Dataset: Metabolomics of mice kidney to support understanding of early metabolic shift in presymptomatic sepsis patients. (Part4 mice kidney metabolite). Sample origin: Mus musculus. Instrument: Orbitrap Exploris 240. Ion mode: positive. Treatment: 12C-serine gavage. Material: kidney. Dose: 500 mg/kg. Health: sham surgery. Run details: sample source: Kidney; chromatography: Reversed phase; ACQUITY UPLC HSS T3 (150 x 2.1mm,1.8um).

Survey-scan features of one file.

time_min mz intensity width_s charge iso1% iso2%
4.61 266.139 2.6e5 3 - - -
4.61 255.134 2.3e5 3 - - -
4.62 245.077 7.8e5 3 - - -
4.62 306.155 6.1e5 3 1 15 -
4.62 468.220 2.0e5 3 - - -
4.62 154.123 1.9e5 3 - - -
4.63 221.095 1.8e6 3 1 8 4
4.63 464.801 5.2e5 2 2 50 -
4.63 350.181 4.8e5 6 1 18 -
4.63 150.058 3.3e5 3 1 20 -
4.63 217.118 3.2e5 3 - - -
4.64 407.177 2.9e5 3 - - -
4.64 291.155 1.8e5 3 - - -
4.64 222.656 1.7e5 3 - - -
4.65 232.129 7.7e5 2 - - -
4.65 278.117 7.1e5 4 - - -
4.65 214.119 6.3e5 3 - - -
4.65 215.103 5.9e5 4 1 10 -
4.65 267.145 2.1e5 4 - - -
4.66 287.669 4.9e5 3 - - -
4.66 259.104 2.8e5 3 - - -
4.66 259.129 2.0e5 3 - - -
4.66 86.060 1.9e5 4 - - -
4.66 107.070 1.6e5 41 - - -
4.68 338.075 1.6e6 3 1 11 -
4.68 112.050 4.8e5 3 - - -
4.68 196.181 4.5e5 3 - - -
4.68 373.256 4.0e5 3 - - -
4.68 388.256 2.0e5 3 - - -
4.68 586.849 1.9e5 2 2 62 -
4.68 301.151 1.7e5 3 - - -
4.68 210.112 1.7e5 10 - - -
4.69 327.682 1.5e6 3 2 34 -
4.69 383.138 4.8e5 3 - - -
4.69 89.964 3.0e5 52 - - -
4.69 389.239 1.9e5 4 - - -
4.70 359.204 6.0e5 2 - - -
4.70 144.065 2.2e5 5 - - -
4.70 252.123 1.8e5 10 - - -
4.71 258.156 4.8e5 3 - - -
